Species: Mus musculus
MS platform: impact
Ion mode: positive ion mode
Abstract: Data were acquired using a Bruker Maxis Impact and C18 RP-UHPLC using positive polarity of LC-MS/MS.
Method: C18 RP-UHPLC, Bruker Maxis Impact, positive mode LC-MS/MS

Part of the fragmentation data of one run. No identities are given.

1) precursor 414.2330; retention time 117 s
mz: 70.066 | intensity: 11
mz: 86.096 | intensity: 16
mz: 141.100 | intensity: 8
mz: 147.074 | intensity: 7
mz: 187.105 | intensity: 100
mz: 188.108 | intensity: 8
mz: 201.120 | intensity: 48
mz: 229.153 | intensity: 9
mz: 270.106 | intensity: 7
mz: 369.174 | intensity: 7

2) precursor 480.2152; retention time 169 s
mz: 86.095 | intensity: 26
mz: 110.069 | intensity: 85
mz: 120.078 | intensity: 62
mz: 136.073 | intensity: 100
mz: 178.133 | intensity: 27
mz: 201.086 | intensity: 31
mz: 201.117 | intensity: 24
mz: 223.153 | intensity: 46
mz: 229.152 | intensity: 21
mz: 251.149 | intensity: 25

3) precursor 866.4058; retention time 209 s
mz: 120.079 | intensity: 7
mz: 159.089 | intensity: 9
mz: 261.121 | intensity: 7
mz: 263.100 | intensity: 8
mz: 333.191 | intensity: 22
mz: 376.149 | intensity: 10
mz: 433.170 | intensity: 11
mz: 491.260 | intensity: 12
mz: 534.218 | intensity: 8
mz: 866.405 | intensity: 100

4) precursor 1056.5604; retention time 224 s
mz: 284.122 | intensity: 29
mz: 397.207 | intensity: 42
mz: 496.276 | intensity: 26
mz: 610.320 | intensity: 19
mz: 625.321 | intensity: 20
mz: 709.389 | intensity: 18
mz: 838.433 | intensity: 14
mz: 843.448 | intensity: 100
mz: 844.450 | intensity: 44
mz: 1056.559 | intensity: 91

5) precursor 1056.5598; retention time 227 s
mz: 284.122 | intensity: 28
mz: 369.211 | intensity: 16
mz: 397.208 | intensity: 63
mz: 496.277 | intensity: 35
mz: 625.316 | intensity: 20
mz: 709.389 | intensity: 23
mz: 838.425 | intensity: 15
mz: 843.450 | intensity: 100
mz: 844.453 | intensity: 53
mz: 1056.563 | intensity: 92

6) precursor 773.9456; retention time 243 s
mz: 126.019 | intensity: 43
mz: 213.157 | intensity: 20
mz: 302.147 | intensity: 44
mz: 337.251 | intensity: 26
mz: 355.263 | intensity: 15
mz: 462.266 | intensity: 61
mz: 463.270 | intensity: 22
mz: 480.278 | intensity: 100
mz: 481.279 | intensity: 29
mz: 498.290 | intensity: 13

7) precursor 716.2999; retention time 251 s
mz: 211.142 | intensity: 4
mz: 215.137 | intensity: 11
mz: 229.153 | intensity: 8
mz: 374.206 | intensity: 9
mz: 487.289 | intensity: 5
mz: 536.239 | intensity: 5
mz: 554.245 | intensity: 25
mz: 555.251 | intensity: 8
mz: 556.257 | intensity: 6
mz: 716.299 | intensity: 100

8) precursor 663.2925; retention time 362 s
mz: 155.007 | intensity: 20
mz: 211.035 | intensity: 5
mz: 229.046 | intensity: 7
mz: 234.973 | intensity: 9
mz: 247.054 | intensity: 8
mz: 290.999 | intensity: 4
mz: 337.272 | intensity: 100
mz: 338.277 | intensity: 25
mz: 339.278 | intensity: 4
mz: 622.037 | intensity: 5

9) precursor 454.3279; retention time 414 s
mz: 112.085 | intensity: 24
mz: 130.083 | intensity: 48
mz: 172.105 | intensity: 100
mz: 173.107 | intensity: 8
mz: 280.298 | intensity: 12
mz: 337.209 | intensity: 8
mz: 394.331 | intensity: 52
mz: 395.327 | intensity: 11
mz: 436.351 | intensity: 58
mz: 437.357 | intensity: 19

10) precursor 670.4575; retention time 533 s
mz: 283.260 | intensity: 5
mz: 670.457 | intensity: 100

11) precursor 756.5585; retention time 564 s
mz: 753.554 | intensity: 1
mz: 756.560 | intensity: 100

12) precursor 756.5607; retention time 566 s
mz: 755.516 | intensity: 2
mz: 756.561 | intensity: 100

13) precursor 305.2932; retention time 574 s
mz: 122.083 | intensity: 5
mz: 123.090 | intensity: 32
mz: 136.095 | intensity: 4
mz: 305.294 | intensity: 100

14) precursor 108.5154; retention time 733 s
mz: 57.936 | intensity: 95
mz: 72.939 | intensity: 21
mz: 87.002 | intensity: 40
mz: 88.003 | intensity: 48
mz: 90.945 | intensity: 27
mz: 96.008 | intensity: 15
mz: 97.008 | intensity: 48
mz: 99.945 | intensity: 100
mz: 101.946 | intensity: 42
mz: 106.013 | intensity: 26
